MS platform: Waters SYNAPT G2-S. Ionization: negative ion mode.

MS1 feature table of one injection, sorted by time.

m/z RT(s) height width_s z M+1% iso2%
272.024 186 2.0e3 5 - - -
199.098 186 2.0e3 5 - - -
365.182 186 1.4e3 11 - - -
566.221 186 1.3e3 5 - - -
258.135 186 1.3e3 4 - - -
429.155 186 1.1e3 5 - - -
318.102 186 7.8e2 7 - - -
524.220 186 7.7e2 7 - - -
299.108 186 5.9e2 12 - - -
137.024 186 3.1e2 15 - - -
485.069 186 2.9e2 4 - - -
398.091 186 2.8e2 9 - - -
405.120 187 3.0e3 4 - - -
289.166 187 2.2e3 9 - - -
231.087 187 1.7e3 6 - - -
292.048 187 8.0e2 6 - - -
240.086 187 7.8e2 7 - - -
260.150 187 7.2e2 25 - - -
321.155 187 3.8e2 8 - - -
166.058 187 3.6e2 5 - - -
346.131 187 3.5e2 13 - - -
814.434 189 4.4e3 5 - - -
275.104 189 1.7e3 5 - - -
373.151 189 1.3e3 9 - - -
397.111 189 1.2e3 6 - - -
229.108 189 8.1e2 11 - - -
302.056 189 7.7e2 5 - - -
536.133 189 5.0e2 7 - - -
362.164 189 3.9e2 7 - - -
419.212 189 3.7e2 7 - - -
211.061 190 2.7e3 5 - - -
139.112 190 7.1e2 6 - - -
223.097 190 3.9e2 4 - - -
239.130 190 3.2e2 8 - - -
591.174 191 3.9e3 4 - - -
379.213 191 2.6e3 4 - - -
417.176 191 1.7e3 4 - - -
262.113 191 1.1e3 4 - - -
307.141 191 8.4e2 7 - - -
489.142 191 7.0e2 8 - - -
447.189 191 5.1e2 8 - - -
253.071 191 4.5e2 6 - - -
315.181 191 3.7e2 14 - - -
411.129 191 3.5e2 5 - - -
297.171 191 3.2e2 13 - - -
301.087 191 2.7e2 13 - - -
248.093 192 2.3e3 5 1 16 -
243.124 192 2.0e3 7 - - -
388.198 192 1.3e3 3 - - -
266.140 192 1.3e3 3 - - -
431.194 192 8.9e2 6 - - -
157.087 192 7.8e2 5 - - -
124.007 192 4.9e2 13 - - -
306.146 192 3.2e2 7 - - -
259.995 192 2.7e2 16 - - -
305.107 192 2.6e2 11 - - -
418.209 193 3.4e3 4 1 23 -
403.198 193 2.4e3 4 - - -
273.171 193 1.6e3 4 - - -
199.134 193 1.6e3 4 - - -
276.091 193 1.3e3 3 - - -
365.182 193 9.8e2 5 - - -
439.161 193 9.2e2 5 - - -
128.035 193 8.4e2 6 - - -
343.139 193 6.5e2 5 - - -
317.161 193 6.3e2 5 - - -
467.090 193 3.4e2 6 - - -
687.798 194 3.9e3 5 2 81 -
217.145 194 2.4e3 6 - - -
272.054 194 1.4e3 4 - - -
389.183 194 1.3e3 9 1 27 -
417.214 194 1.0e3 5 - - -
256.119 194 8.4e2 4 - - -
226.108 194 5.4e2 7 - - -
405.215 194 5.3e2 5 - - -
162.023 194 4.6e2 6 - - -
285.172 194 4.3e2 11 - - -
547.142 194 2.6e2 4 - - -
477.104 194 2.6e2 7 - - -
240.124 195 3.0e3 5 - - -
195.114 195 2.8e3 4 - - -
659.824 195 1.2e3 4 2 50 -
342.100 195 8.3e2 10 - - -
212.092 195 3.7e2 5 - - -
397.022 195 3.5e2 16 - - -
220.993 195 3.5e2 6 - - -
403.156 195 3.3e2 9 - - -
329.124 195 2.9e2 8 - - -
271.156 196 2.1e3 4 - - -
385.152 196 1.3e3 6 - - -
335.171 196 4.7e2 4 - - -
419.156 196 4.4e2 4 - - -
260.093 196 4.0e2 5 - - -
285.134 196 4.0e2 13 - - -
427.160 196 4.0e2 4 - - -
256.029 196 3.7e2 7 - - -
429.085 196 3.4e2 8 - - -
379.035 196 3.1e2 17 - - -
265.109 196 2.9e2 13 - - -
284.151 196 2.8e2 11 - - -
382.061 196 2.4e2 10 - - -
222.077 197 3.4e3 18 1 17 -
267.030 197 2.8e3 6 - - -
508.224 197 2.7e3 6 1 28 -
435.225 197 2.1e3 7 1 21 -
269.046 197 1.9e3 6 1 25 -
409.224 197 8.1e2 4 - - -
333.156 197 8.1e2 7 - - -
193.035 197 6.2e2 6 - - -
193.051 197 5.6e2 21 - - -
539.123 197 5.2e2 8 1 39 -
379.178 197 4.9e2 16 - - -
272.152 197 3.7e2 10 - - -
430.210 197 3.0e2 12 - - -
269.141 197 3.0e2 44 - - -
376.144 197 2.9e2 16 - - -
543.047 197 2.9e2 22 - - -
302.054 197 2.6e2 8 - - -
433.115 198 2.6e3 5 - - -
467.062 198 1.6e3 6 - - -
525.271 198 1.1e3 5 - - -
278.139 198 9.7e2 4 - - -
453.175 198 8.0e2 6 - - -
306.139 198 7.9e2 14 - - -
130.966 198 6.7e2 7 - - -
415.161 198 6.3e2 7 - - -
180.913 198 2.9e2 7 - - -
343.915 198 2.8e2 10 - - -
418.209 200 4.1e3 5 - - -
359.135 200 2.9e3 5 - - -
403.162 200 1.3e3 7 1 21 -
280.117 200 1.3e3 5 - - -
238.072 200 1.2e3 5 - - -
174.956 200 8.6e2 7 - - -
346.134 200 7.2e2 11 - - -
609.149 200 6.9e2 15 - - -
308.154 200 5.6e2 10 - - -
407.188 200 3.0e2 6 - - -
445.172 200 2.9e2 13 - - -
1175.026 201 1.2e3 5 - - -
425.183 201 6.4e2 6 - - -
267.124 201 4.6e2 7 - - -
193.992 201 4.3e2 14 - - -
681.205 201 3.0e2 6 - - -
419.100 202 2.1e3 4 - - -
224.093 202 2.0e3 4 - - -
287.186 202 1.0e3 10 - - -
429.214 202 7.3e2 9 - - -
545.167 202 5.8e2 9 - - -
373.151 202 5.3e2 10 - - -
822.421 202 4.7e2 9 2 147 -
447.224 202 4.3e2 11 - - -
277.129 203 2.2e3 5 - - -
383.133 203 2.0e3 4 - - -
715.317 203 1.8e3 5 1 40 -
248.093 203 1.4e3 4 - - -
499.159 203 1.1e3 4 - - -
287.150 203 9.2e2 5 - - -
183.103 203 8.1e2 6 - - -
597.127 203 4.2e2 9 - - -
185.118 203 2.9e2 19 - - -
466.114 204 3.4e3 3 - - -
461.111 204 2.6e3 4 - - -
527.300 204 2.5e3 4 - - -
274.070 204 2.3e3 5 - - -
399.167 204 2.2e3 5 1 27 -
306.008 204 1.4e3 4 - - -
345.156 204 1.1e3 17 - - -
336.041 204 1.1e3 4 - - -
326.032 204 9.9e2 5 - - -
231.124 204 8.5e2 5 - - -
360.139 204 3.9e2 5 - - -
356.990 204 3.3e2 5 - - -
364.016 204 2.4e2 14 - - -
113.024 205 4.1e3 4 - - -
175.025 205 3.8e3 6 - - -
237.041 205 3.4e3 4 - - -
197.082 205 2.7e3 4 - - -
497.072 205 1.2e3 4 - - -
153.092 205 1.2e3 4 - - -
332.118 205 1.1e3 21 - - -
330.156 205 1.0e3 4 - - -
331.140 205 9.6e2 4 - - -
555.112 205 8.6e2 4 - - -
306.996 205 7.1e2 29 - - -
665.277 205 5.3e2 5 - - -
119.050 205 5.2e2 3 - - -
397.020 205 5.0e2 8 - - -
433.209 206 4.2e3 4 - - -
784.804 206 1.9e3 4 2 68 -
301.166 206 1.9e3 4 - - -
399.128 206 1.4e3 9 1 18 -
505.137 206 6.6e2 5 - - -
449.202 206 4.1e2 6 - - -
137.097 206 3.5e2 9 - - -
277.003 206 3.4e2 9 - - -
616.269 206 2.9e2 4 - - -
1022.537 207 2.8e3 4 1 59 -
828.222 207 2.8e2 18 - - -
241.145 207 2.6e2 12 - - -
347.172 208 3.6e3 6 - - -
247.155 208 2.5e3 5 - - -
186.113 208 1.3e3 8 - - -
283.155 208 6.4e2 8 - - -
815.406 208 6.3e2 5 - - -
264.124 208 6.0e2 6 - - -
487.129 208 5.3e2 6 - - -
431.195 208 4.6e2 5 - - -
523.180 208 4.0e2 6 - - -
317.197 208 3.6e2 11 - - -
959.979 208 3.5e2 5 - - -
227.038 208 3.1e2 32 - - -
613.196 208 2.5e2 7 - - -
327.109 209 2.2e3 7 - - -
489.106 209 1.5e3 5 - - -
533.168 209 1.3e3 5 - - -
319.140 209 8.2e2 4 - - -
245.140 209 7.0e2 10 - - -
309.101 209 6.4e2 9 - - -
388.180 209 4.9e2 9 - - -
200.092 209 3.4e2 5 - - -
477.103 209 3.1e2 8 - - -
213.965 209 2.5e2 21 - - -
797.395 211 4.0e3 5 1 37 -
507.153 211 1.7e3 8 - - -
407.099 211 1.1e3 4 - - -
471.092 211 9.2e2 4 - - -
517.162 211 9.0e2 8 - - -
327.146 211 7.7e2 6 - - -
339.056 211 7.7e2 14 - - -
445.162 211 6.0e2 6 - - -
333.192 211 5.8e2 6 - - -
285.171 211 5.6e2 5 - - -
403.199 211 4.9e2 9 1 42 -
297.169 211 3.4e2 9 - - -
488.128 211 2.9e2 6 - - -
628.247 211 2.7e2 6 - - -
201.113 212 3.3e3 7 - - -
595.275 212 2.9e3 5 - - -
363.166 212 2.4e3 6 - - -
433.114 212 2.2e3 5 - - -
273.077 212 2.2e3 5 - - -
185.082 212 2.2e3 5 1 18 -
377.198 212 1.3e3 10 1 23 -
261.135 212 9.5e2 6 - - -
142.087 212 6.8e2 7 - - -
606.259 212 6.3e2 6 - - -
431.101 212 6.0e2 9 - - -
485.174 212 5.4e2 6 - - -
160.040 212 3.5e2 7 - - -
239.092 212 3.0e2 7 - - -
445.079 213 3.5e3 4 1 24 -
491.121 213 1.1e3 4 - - -
243.123 213 1.0e3 4 - - -
163.040 213 8.5e2 10 - - -
552.213 213 3.8e2 6 - - -
333.157 213 3.5e2 6 - - -
187.098 213 2.6e2 13 - - -
612.105 213 2.5e2 24 - - -
277.129 214 4.0e3 5 - - -
508.223 214 2.0e3 6 1 26 -
240.124 214 1.5e3 6 - - -
419.193 214 1.3e3 4 1 37 -
846.891 214 8.9e2 4 2 62 -
389.145 214 7.9e2 6 - - -
217.144 214 6.7e2 6 - - -
884.886 214 4.7e2 4 - - -
249.008 214 2.6e2 11 - - -
242.140 215 3.8e3 5 1 15 -
371.082 215 2.3e3 4 - - -
447.094 215 2.2e3 5 1 22 -
321.156 215 1.7e3 7 - - -
258.134 215 6.5e2 4 - - -
227.130 215 5.0e2 6 - - -
213.113 215 4.8e2 9 - - -
381.159 215 4.1e2 11 - - -
469.076 215 3.2e2 4 - - -
309.146 216 2.6e3 4 - - -
328.086 216 2.0e3 5 - - -
231.124 216 1.5e3 7 - - -
418.210 216 1.3e3 5 - - -
417.213 217 1.7e3 7 1 39 -
380.176 217 1.4e3 5 - - -
273.171 217 1.3e3 6 - - -
174.956 217 9.5e2 19 - - -
339.054 217 6.4e2 13 - - -
130.966 217 5.3e2 8 - - -
489.069 218 2.9e3 4 - - -
273.008 218 1.7e3 39 - - -
413.145 218 1.5e3 4 - - -
359.135 218 1.4e3 4 - - -
248.006 218 1.2e3 35 - - -
399.128 218 1.2e3 7 - - -
967.468 218 1.0e3 4 - - -
511.055 218 5.1e2 6 - - -
285.172 218 4.9e2 7 - - -
461.109 218 3.6e2 7 - - -
297.099 218 3.3e2 7 - - -
220.993 218 3.3e2 20 - - -
322.160 218 3.1e2 6 - - -
520.186 218 2.9e2 9 - - -
306.138 219 4.1e3 5 1 21 -
383.171 219 3.0e3 5 1 21 -
239.129 219 2.7e3 5 - - -
193.035 219 1.3e3 6 - - -
218.085 219 1.3e3 3 - - -
429.272 219 1.3e3 5 - - -
359.173 219 5.6e2 4 - - -
441.180 219 5.0e2 6 - - -
461.072 219 3.2e2 12 - - -
299.149 219 2.9e2 8 - - -
459.089 219 2.7e2 8 - - -
180.912 219 2.5e2 19 - - -
272.152 219 2.5e2 17 - - -
245.093 220 4.3e3 5 - - -
171.139 220 8.2e2 6 - - -
252.086 220 6.4e2 10 - - -
199.098 220 6.1e2 8 - - -
215.129 220 6.0e2 5 - - -
362.162 220 5.4e2 8 - - -
415.198 220 4.3e2 15 - - -
330.100 220 3.4e2 7 - - -
304.048 220 3.2e2 5 - - -
349.203 220 3.1e2 4 - - -
155.107 220 2.7e2 7 - - -
449.110 222 2.3e3 5 1 24 -
284.112 222 1.8e3 5 - - -
336.074 222 1.0e3 5 - - -
198.113 222 7.8e2 4 - - -
449.203 222 7.3e2 7 - - -
252.034 222 6.3e2 16 - - -
471.093 222 3.1e2 6 - - -
997.424 223 4.1e3 6 2 117 -
227.165 223 3.6e3 6 - - -
636.177 223 3.4e3 6 1 28 14
218.049 223 1.4e3 7 1 12 -
183.139 223 1.2e3 6 - - -
273.077 223 1.0e3 6 - - -
1008.918 223 5.9e2 7 2 72 -
269.046 223 5.2e2 19 - - -
1047.410 223 4.6e2 4 - - -
387.130 223 4.2e2 6 - - -
169.123 223 4.1e2 9 - - -
273.041 223 3.8e2 5 - - -
350.153 223 3.2e2 6 - - -
214.965 223 2.5e2 20 - - -
485.108 224 4.2e3 4 - - -
537.070 224 3.3e3 6 1 27 -
175.097 224 2.3e3 4 - - -
501.073 224 2.0e3 3 - - -
435.224 224 1.4e3 5 - - -
455.076 224 1.3e3 4 - - -
241.087 224 1.3e3 4 - - -
637.190 224 6.4e2 5 - - -
297.171 224 5.9e2 3 - - -
121.029 224 4.9e2 7 - - -
559.150 224 2.9e2 14 - - -
622.194 225 1.0e3 3 - - -
916.529 225 9.6e2 5 1 47 -
660.149 225 9.4e2 10 - - -
399.167 225 9.3e2 12 - - -
267.124 225 6.9e2 6 - - -
193.051 225 5.5e2 9 - - -
137.024 225 3.8e2 11 - - -
352.051 225 3.5e2 17 - - -
628.139 225 3.0e2 11 - - -
253.037 225 3.0e2 9 - - -
272.055 226 2.4e3 9 - - -
348.149 226 2.1e3 10 1 28 -
445.105 226 1.9e3 5 1 21 -
493.095 226 1.5e3 5 - - -
248.096 226 6.5e2 16 - - -
502.019 226 4.3e2 10 - - -
215.003 226 2.6e2 21 - - -
303.992 227 4.0e3 5 1 31 -
355.104 227 3.5e3 4 - - -
324.017 227 3.4e3 5 - - -
409.141 227 2.9e3 4 1 37 -
879.220 227 2.8e3 4 1 32 14
463.059 227 1.2e3 5 - - -
551.075 227 1.0e3 4 - - -
242.997 227 1.0e3 11 - - -
311.148 227 1.0e3 4 - - -
319.140 227 7.7e2 6 - - -
204.472 227 6.5e2 4 - - -
172.076 227 6.0e2 9 - - -
666.144 227 5.8e2 4 1 52 -
594.292 227 4.8e2 4 - - -
886.240 227 4.7e2 4 - - -
479.110 227 4.4e2 11 - - -
385.151 227 3.9e2 6 - - -
1099.266 227 3.9e2 6 - - -
286.989 227 3.6e2 5 - - -
502.985 227 3.5e2 4 - - -
257.987 227 3.1e2 4 - - -
381.013 227 2.9e2 23 - - -
230.997 227 2.4e2 20 - - -
462.053 228 2.2e3 4 - - -
674.153 228 2.0e3 4 - - -
344.117 228 1.9e3 9 1 19 -
